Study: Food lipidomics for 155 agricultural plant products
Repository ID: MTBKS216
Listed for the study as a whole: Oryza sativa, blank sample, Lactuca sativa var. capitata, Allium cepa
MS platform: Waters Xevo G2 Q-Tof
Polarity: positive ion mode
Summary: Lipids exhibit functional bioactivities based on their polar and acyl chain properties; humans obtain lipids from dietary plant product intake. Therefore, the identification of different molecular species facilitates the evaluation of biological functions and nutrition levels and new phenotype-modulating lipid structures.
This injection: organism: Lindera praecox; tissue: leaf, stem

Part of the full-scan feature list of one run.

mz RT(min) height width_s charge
690.499 5.51 1.7e3 11 -
814.631 5.51 8.6e2 16 -
630.552 5.51 7.5e2 8 -
427.378 5.51 3.7e2 8 -
628.540 5.53 8.5e2 8 -
713.498 5.53 5.6e2 8 -
171.149 5.53 3.6e2 16 -
853.683 5.55 1.1e3 4 1
1032.749 5.55 9.5e2 6 -
1385.957 5.55 7.5e2 6 -
782.582 5.55 7.0e2 12 -
188.956 5.55 5.8e2 18 -
1024.751 5.55 4.3e2 9 -
952.591 5.57 1.4e3 18 -
814.651 5.57 6.6e2 6 -
167.035 5.57 4.9e2 15 -
1589.991 5.57 4.1e2 5 -
993.767 5.57 2.9e2 8 -
895.700 5.59 1.0e3 3 1
625.629 5.59 8.0e2 7 -
1567.024 5.59 4.7e2 7 -
922.705 5.60 6.9e2 8 -
626.623 5.60 6.4e2 6 -
603.535 5.60 4.9e2 11 -
909.512 5.60 4.1e2 12 -
874.645 5.62 6.4e2 6 -
778.539 5.62 4.8e2 11 -
1458.043 5.62 3.8e2 6 -
673.481 5.62 3.0e2 19 -
463.487 5.63 1.7e3 5 -
594.603 5.63 9.9e2 5 -
481.498 5.63 9.8e2 4 -
468.475 5.63 9.4e2 4 -
568.427 5.63 6.4e2 7 -
712.493 5.63 6.0e2 17 -
828.695 5.63 3.2e2 6 -
688.488 5.65 1.3e3 9 -
423.265 5.65 9.4e2 7 -
897.730 5.65 7.3e2 5 -
601.512 5.65 6.8e2 6 -
1193.840 5.65 4.6e2 6 -
507.515 5.65 3.6e2 11 -
867.704 5.65 2.9e2 5 -
819.625 5.65 2.8e2 4 -
760.576 5.67 8.6e2 17 -
959.725 5.67 5.3e2 6 -
952.744 5.67 4.9e2 6 1
147.936 5.67 4.4e2 7 -
183.146 5.67 3.8e2 10 -
603.545 5.67 3.7e2 20 -
785.584 5.67 3.0e2 9 -
954.743 5.68 1.9e3 6 1
843.667 5.68 1.8e3 4 -
859.638 5.68 1.7e3 4 1
380.424 5.68 1.1e3 5 -
613.489 5.68 7.8e2 5 -
999.729 5.68 7.5e2 3 -
1192.867 5.68 7.1e2 6 -
652.622 5.68 6.7e2 3 -
871.682 5.68 6.0e2 6 -
861.673 5.68 4.7e2 3 -
885.519 5.68 4.1e2 11 -
681.600 5.68 3.6e2 4 -
570.437 5.68 3.0e2 4 -
895.523 5.69 1.8e3 3 -
908.715 5.69 1.2e3 5 -
1003.757 5.69 1.0e3 8 -
1192.849 5.69 8.6e2 8 -
822.689 5.69 8.2e2 6 -
917.571 5.69 6.5e2 7 -
423.280 5.69 6.5e2 5 -
849.590 5.69 6.0e2 6 -
1001.745 5.69 5.8e2 4 -
569.429 5.69 4.6e2 5 -
405.275 5.69 4.0e2 6 -
1072.788 5.69 3.1e2 3 -
995.773 5.70 1.9e3 6 -
873.572 5.70 1.3e3 6 -
573.481 5.70 1.1e3 9 -
718.536 5.70 9.2e2 4 -
916.716 5.70 8.1e2 4 -
688.498 5.70 8.1e2 5 -
997.745 5.70 6.6e2 6 -
575.494 5.70 6.0e2 7 -
788.615 5.70 5.1e2 8 -
887.541 5.70 3.2e2 6 -
995.784 5.71 1.8e3 5 -
188.959 5.71 8.0e2 13 -
886.563 5.71 5.9e2 5 -
169.134 5.71 5.6e2 17 -
844.666 5.71 5.6e2 8 -
715.511 5.71 5.0e2 8 -
279.158 5.71 4.1e2 9 -
565.490 5.71 3.9e2 8 -
804.661 5.71 3.5e2 5 -
915.551 5.72 1.7e3 5 -
882.739 5.72 1.3e3 8 -
892.548 5.72 8.2e2 5 -
1057.742 5.72 7.5e2 5 -
573.500 5.72 6.5e2 7 -
